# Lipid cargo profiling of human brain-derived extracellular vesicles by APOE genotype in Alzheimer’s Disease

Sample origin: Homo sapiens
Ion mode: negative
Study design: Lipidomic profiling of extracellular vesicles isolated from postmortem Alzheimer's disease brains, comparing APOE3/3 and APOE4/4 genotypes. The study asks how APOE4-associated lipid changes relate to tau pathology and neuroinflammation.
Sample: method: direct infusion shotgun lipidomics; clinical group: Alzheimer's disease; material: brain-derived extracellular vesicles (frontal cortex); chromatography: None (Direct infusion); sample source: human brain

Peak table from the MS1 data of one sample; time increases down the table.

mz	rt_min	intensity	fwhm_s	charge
578.275	2.02	6.5e4	9	-
678.435	2.02	6.2e4	4	-
818.629	2.02	6.0e4	10	-
804.938	2.02	6.0e4	13	-
621.369	2.02	5.3e4	6	-
865.655	2.03	1.8e5	14	-
910.554	2.03	1.6e5	6	-
659.551	2.03	1.5e5	9	1
905.658	2.03	1.5e5	6	-
774.529	2.03	1.5e5	4	-
918.663	2.03	1.4e5	5	-
721.503	2.03	1.4e5	6	-
874.609	2.03	1.3e5	4	1
658.527	2.03	1.3e5	10	-
917.541	2.03	1.3e5	6	-
822.562	2.03	1.3e5	8	-
752.501	2.03	1.3e5	7	-
708.438	2.03	1.2e5	6	-
792.555	2.03	1.2e5	6	-
670.592	2.03	1.2e5	14	-
844.608	2.03	1.1e5	6	-
601.498	2.03	1.1e5	6	-
840.532	2.03	1.0e5	11	-
626.952	2.03	9.9e4	13	-
627.532	2.03	9.6e4	5	-
763.526	2.03	9.4e4	23	-
567.950	2.03	9.3e4	12	-
599.529	2.03	9.3e4	6	-
836.619	2.03	9.1e4	6	-
930.635	2.03	9.0e4	17	-
796.600	2.03	8.9e4	4	-
585.435	2.03	8.8e4	13	-
767.939	2.03	8.7e4	6	-
819.518	2.03	8.2e4	7	-
769.503	2.03	8.1e4	9	-
649.401	2.03	8.0e4	9	-
627.476	2.03	7.8e4	17	-
594.342	2.03	7.7e4	5	-
858.929	2.03	7.5e4	5	-
812.508	2.03	7.1e4	3	-
737.511	2.03	6.7e4	9	-
729.544	2.03	6.2e4	4	-
850.557	2.03	5.9e4	7	-
827.562	2.03	5.9e4	7	-
854.521	2.03	5.5e4	5	-
647.466	2.03	4.9e4	3	-
875.658	2.04	1.8e5	5	-
863.640	2.04	1.7e5	6	-
764.522	2.04	1.6e5	14	1
802.521	2.04	1.6e5	13	1
798.552	2.04	1.6e5	14	-
631.544	2.04	1.4e5	19	-
631.488	2.04	1.3e5	8	-
836.579	2.04	1.2e5	4	1
822.633	2.04	1.2e5	5	1
901.546	2.04	1.2e5	9	-
681.579	2.04	1.1e5	12	-
710.623	2.04	1.0e5	5	-
851.639	2.04	1.0e5	7	-
668.576	2.04	9.0e4	8	-
889.581	2.04	8.4e4	7	-
596.357	2.04	8.3e4	6	-
714.301	2.04	8.2e4	6	-
715.004	2.04	8.0e4	9	-
688.950	2.04	7.4e4	5	-
743.487	2.04	7.3e4	5	-
762.507	2.04	7.1e4	13	-
779.520	2.04	6.9e4	12	-
610.452	2.04	6.5e4	6	-
965.561	2.04	6.2e4	4	-
737.495	2.05	1.7e5	6	-
685.592	2.05	1.5e5	9	-
809.516	2.05	1.3e5	8	-
584.952	2.05	1.3e5	10	-
725.938	2.05	1.1e5	6	-
742.497	2.05	9.8e4	23	-
915.643	2.05	9.6e4	19	-
881.520	2.05	9.5e4	6	-
772.551	2.05	9.1e4	14	-
620.945	2.05	8.1e4	8	-
804.539	2.05	8.1e4	5	-
584.518	2.05	7.4e4	9	-
819.553	2.05	6.3e4	5	-
592.363	2.05	5.7e4	13	-
788.944	2.05	5.1e4	4	-
791.557	2.06	1.7e5	5	-
759.519	2.06	1.7e5	6	-
692.943	2.06	1.6e5	6	-
933.536	2.06	1.5e5	5	-
739.510	2.06	1.3e5	6	2
723.498	2.06	1.1e5	9	-
862.609	2.06	1.0e5	9	-
711.981	2.06	1.0e5	8	-
589.498	2.06	9.1e4	8	-
949.530	2.06	8.6e4	10	-
744.519	2.06	7.8e4	7	-
649.902	2.06	7.6e4	7	-
872.842	2.06	7.4e4	12	-
627.560	2.06	7.3e4	6	-
703.520	2.06	7.0e4	9	-
700.940	2.06	7.0e4	5	-
558.406	2.06	7.0e4	6	-
723.517	2.06	6.9e4	23	-
949.566	2.06	6.8e4	5	-
823.565	2.06	5.8e4	13	-
854.935	2.07	7.0e4	16	-
800.506	2.07	6.6e4	23	-
908.925	2.07	6.2e4	7	-
860.595	2.07	6.2e4	3	-
558.284	2.07	6.2e4	6	-
809.938	2.07	6.2e4	8	-
734.942	2.07	6.1e4	6	-
912.569	2.07	5.7e4	6	-
940.831	2.07	4.9e4	4	-
920.925	2.08	7.5e4	7	-
704.945	2.08	6.7e4	5	-
636.352	2.08	6.5e4	5	-
850.523	2.09	6.8e4	7	-
821.858	2.09	5.4e4	5	-
860.674	2.12	5.6e4	3	-
871.535	2.12	5.5e4	7	-
855.505	2.12	5.3e4	6	-
846.504	2.12	5.1e4	7	-
842.952	2.12	4.1e4	4	-
850.646	2.13	1.1e5	3	-
586.961	2.13	3.5e4	3	-
561.108	2.13	3.1e4	5	-
974.934	2.14	5.9e4	5	-
908.946	2.14	5.1e4	5	-
750.937	2.14	5.0e4	4	-
602.529	2.14	4.1e4	4	-
914.640	2.17	1.7e5	6	-
795.597	2.17	1.7e5	8	-
933.536	2.17	1.6e5	10	-
934.665	2.17	1.5e5	6	-
741.504	2.17	1.5e5	10	-
836.579	2.17	1.4e5	10	-
743.543	2.17	1.3e5	10	-
780.569	2.17	1.3e5	8	-
861.662	2.17	1.2e5	6	-
900.624	2.17	1.2e5	6	-
745.503	2.17	1.1e5	19	-
708.438	2.17	1.1e5	10	-
881.520	2.17	1.1e5	6	-
876.652	2.17	8.3e4	12	-
860.657	2.17	7.8e4	3	-
973.785	2.17	7.2e4	10	-
796.514	2.17	7.2e4	8	-
614.528	2.17	6.3e4	13	-
712.989	2.18	1.8e5	10	-
680.511	2.18	1.6e5	10	-
778.517	2.18	1.5e5	10	-
717.527	2.18	1.4e5	6	-
850.647	2.18	1.3e5	3	-
659.539	2.18	1.3e5	5	-
604.516	2.18	1.3e5	9	-
558.333	2.18	1.3e5	10	-
856.537	2.18	1.2e5	8	-
834.564	2.18	1.2e5	7	-
808.527	2.18	1.2e5	6	-
631.508	2.18	9.7e4	5	-
922.658	2.18	9.2e4	7	-
814.524	2.18	8.4e4	5	-
658.239	2.18	8.3e4	10	3
754.516	2.18	8.2e4	6	-
821.535	2.18	8.1e4	5	-
656.511	2.18	8.1e4	10	-
771.518	2.18	7.4e4	6	-
819.615	2.18	7.3e4	13	-
625.945	2.18	6.8e4	5	-
853.579	2.18	6.6e4	8	-
994.920	2.18	6.5e4	3	-
890.669	2.18	6.0e4	4	-
846.622	2.18	5.7e4	11	-
808.932	2.18	4.9e4	6	-
958.942	2.18	4.9e4	4	-
986.938	2.19	5.6e4	5	-
905.658	2.20	1.6e5	10	-
850.636	2.20	1.3e5	6	1
769.571	2.20	8.0e4	10	-
823.627	2.20	7.0e4	9	-
812.509	2.20	6.7e4	14	-
715.003	2.20	5.3e4	5	-
601.953	2.20	5.2e4	7	-
862.554	2.21	1.7e5	10	-
887.611	2.21	1.5e5	10	-
723.981	2.21	1.4e5	8	2
786.566	2.21	1.3e5	10	-
739.004	2.21	1.2e5	8	1
640.347	2.21	1.2e5	6	-
711.479	2.21	1.2e5	5	-
917.541	2.21	1.2e5	10	-
841.580	2.21	1.1e5	10	-
792.938	2.21	1.1e5	5	-
901.546	2.21	1.1e5	9	-
699.479	2.21	1.1e5	4	-
746.513	2.21	8.6e4	10	-
866.659	2.21	7.8e4	3	-
760.551	2.21	7.4e4	4	-
630.207	2.21	7.2e4	7	-
558.284	2.21	6.9e4	6	-
858.928	2.21	6.6e4	8	-
564.330	2.21	6.3e4	4	-
737.510	2.21	5.3e4	7	-
977.934	2.21	5.0e4	9	-
809.517	2.22	1.5e5	10	-
818.531	2.22	1.1e5	10	-
624.954	2.22	5.9e4	4	-
742.497	2.22	1.1e5	9	-
782.567	2.22	6.3e4	6	-
949.566	2.22	6.1e4	11	-
743.488	2.22	5.8e4	7	-
643.448	2.22	5.6e4	8	-
774.965	2.22	5.4e4	7	-
700.940	2.22	5.4e4	5	-
858.947	2.22	5.3e4	5	-
558.406	2.22	5.0e4	4	-
804.938	2.23	7.1e4	18	-
819.552	2.23	4.7e4	7	-
909.641	2.24	5.2e4	4	-
847.627	2.24	4.5e4	4	-
833.519	2.25	1.5e5	10	-
584.952	2.25	1.5e5	8	-
575.482	2.25	1.3e5	9	-
914.585	2.25	1.3e5	10	-
877.628	2.25	1.2e5	10	-
752.559	2.25	1.0e5	2	-
859.530	2.25	9.8e4	7	-
782.531	2.25	9.0e4	10	-
820.934	2.25	8.4e4	9	-
847.663	2.25	7.2e4	15	-
845.630	2.25	6.8e4	4	-
570.466	2.25	6.7e4	5	-
622.373	2.25	6.0e4	10	-
676.949	2.25	6.0e4	10	-
936.842	2.25	6.0e4	7	-
809.938	2.25	5.2e4	7	-
940.831	2.25	5.2e4	6	-
594.379	2.25	5.0e4	6	-
798.562	2.28	1.3e5	12	1
826.490	2.28	1.1e5	15	-
854.502	2.28	9.0e4	10	1
649.401	2.28	8.4e4	7	-
925.925	2.28	7.5e4	3	-
875.613	2.28	7.4e4	4	-
841.536	2.28	7.2e4	7	-
604.951	2.28	7.2e4	20	-
808.511	2.28	5.4e4	5	-
795.519	2.28	5.1e4	7	-
990.925	2.28	4.8e4	5	-
770.936	2.29	5.0e4	4	-
924.937	2.29	4.8e4	6	-
890.602	2.29	3.9e4	6	-
954.843	2.29	3.4e4	10	-
767.938	2.29	8.7e4	10	-
807.503	2.29	6.4e4	11	-
620.945	2.29	6.3e4	7	-
592.362	2.29	5.7e4	4	-
863.612	2.29	5.7e4	4	-
636.352	2.29	5.6e4	4	-
624.954	2.29	5.5e4	5	-
742.333	2.29	5.1e4	3	-
843.632	2.29	4.5e4	5	-
889.581	2.30	6.8e4	6	-
814.525	2.31	6.6e4	6	-
835.627	2.35	1.7e5	3	-
740.012	2.35	6.9e4	3	-
684.945	2.35	6.5e4	6	-
846.504	2.35	5.9e4	7	-
623.529	2.35	5.2e4	3	-
890.668	2.35	5.1e4	5	-
787.856	2.35	4.8e4	7	-
756.518	2.35	4.8e4	5	-
978.926	2.35	4.8e4	6	-
700.602	2.35	4.7e4	8	-
743.487	2.35	4.7e4	6	-
690.946	2.35	4.6e4	6	-
649.401	2.35	7.5e4	6	-
643.448	2.35	5.8e4	3	-
751.529	2.35	5.7e4	5	-
886.942	2.35	5.1e4	3	-
688.950	2.35	4.3e4	4	-
860.673	2.35	3.7e4	6	-
954.927	2.36	4.0e4	7	-
638.953	2.36	3.8e4	4	-
855.505	2.36	3.4e4	3	-
792.955	2.36	2.7e4	5	-
890.933	2.37	3.4e4	5	-
648.391	2.41	4.2e4	3	-
670.943	2.42	4.2e4	6	-
974.935	2.42	4.1e4	4	-
861.946	2.42	4.0e4	5	-
768.957	2.42	3.5e4	3	-
958.942	2.42	3.2e4	5	-
802.959	2.42	3.2e4	5	-
871.951	2.42	3.0e4	3	-
888.565	2.46	1.7e5	9	-
833.519	2.46	1.6e5	8	-
809.552	2.46	1.1e5	9	-
714.498	2.46	1.1e5	9	2
781.537	2.46	1.1e5	9	-
803.564	2.46	1.1e5	8	-
736.989	2.46	9.1e4	3	-
807.502	2.46	9.1e4	3	-
774.965	2.46	7.6e4	4	-
556.305	2.46	7.0e4	10	-
908.925	2.46	6.8e4	8	-
636.352	2.46	6.4e4	2	-
927.938	2.46	5.9e4	5	-
570.466	2.46	5.6e4	10	-
711.479	2.47	1.2e5	13	-
576.954	2.47	1.1e5	3	-
796.514	2.47	8.3e4	9	-
875.929	2.47	6.8e4	5	-
594.379	2.47	5.3e4	6	-
910.554	2.48	1.8e5	4	-
842.593	2.48	1.7e5	9	1
934.666	2.48	1.5e5	9	-
659.947	2.48	1.3e5	15	-
836.580	2.48	1.3e5	9	-
659.539	2.48	1.2e5	8	-
859.533	2.48	1.1e5	9	-
769.571	2.48	9.2e4	8	-
580.326	2.48	8.9e4	9	-
723.497	2.48	8.6e4	9	-
717.942	2.48	8.0e4	8	-
626.951	2.48	8.0e4	3	-
819.615	2.48	7.9e4	8	-
795.519	2.48	7.3e4	3	-
753.505	2.48	7.3e4	9	-
697.610	2.48	7.2e4	12	-
703.520	2.48	6.5e4	5	-
624.954	2.48	5.4e4	7	-
630.551	2.48	4.8e4	4	-
832.550	2.49	1.8e5	8	-
861.662	2.49	1.3e5	8	-
874.609	2.49	1.3e5	8	-
780.569	2.49	1.3e5	12	-
900.624	2.49	1.3e5	8	1
708.438	2.49	1.3e5	8	1
850.647	2.49	1.2e5	9	-
841.580	2.49	1.2e5	9	-
840.532	2.49	1.1e5	14	-
853.579	2.49	1.1e5	8	-
686.604	2.49	1.1e5	9	-
700.501	2.49	9.8e4	9	-
655.564	2.49	9.2e4	8	-
819.518	2.49	9.0e4	13	1
656.511	2.49	8.9e4	10	-
700.486	2.49	8.5e4	4	-
818.628	2.49	7.4e4	7	-
912.569	2.49	7.1e4	6	-
769.503	2.49	7.0e4	5	-
853.847	2.49	7.0e4	9	-
782.548	2.49	6.4e4	3	-
850.524	2.49	6.3e4	5	-
788.583	2.49	6.2e4	7	-
737.511	2.49	5.8e4	9	-
694.957	2.49	5.4e4	3	-
954.928	2.49	6.4e4	4	-
905.658	2.51	1.6e5	10	-
721.503	2.51	1.5e5	9	-
779.580	2.51	1.2e5	9	-
717.527	2.51	1.2e5	8	-
818.530	2.51	1.1e5	9	-
754.576	2.51	9.0e4	10	-
821.535	2.51	8.9e4	11	-
819.553	2.51	8.2e4	7	-
821.857	2.51	8.2e4	9	-
973.784	2.51	7.6e4	6	-
625.944	2.51	7.1e4	12	-
723.981	2.52	1.2e5	6	-
899.530	2.52	7.5e4	8	-
743.487	2.52	6.1e4	6	-
854.935	2.53	7.0e4	6	-
914.640	2.54	1.7e5	9	-
619.416	2.54	1.6e5	6	2
737.495	2.54	1.5e5	9	2
743.543	2.54	1.5e5	8	-
847.554	2.54	1.4e5	6	-
932.523	2.54	1.4e5	9	-
856.537	2.54	1.3e5	7	-
852.576	2.54	1.3e5	9	-
858.624	2.54	1.2e5	9	-
875.678	2.54	1.1e5	7	-
894.946	2.54	9.5e4	9	-
851.639	2.54	9.5e4	10	-
814.525	2.54	8.6e4	9	-
586.315	2.54	8.0e4	9	-
699.981	2.54	7.8e4	6	-
767.938	2.54	7.5e4	6	-
841.536	2.54	7.3e4	9	-
778.539	2.54	7.2e4	4	-
804.515	2.54	7.0e4	19	-
752.559	2.54	6.9e4	6	-
661.547	2.54	6.8e4	13	-
931.638	2.54	6.4e4	3	-
592.362	2.54	6.4e4	6	-
804.538	2.54	6.3e4	13	-
711.626	2.54	6.3e4	3	-
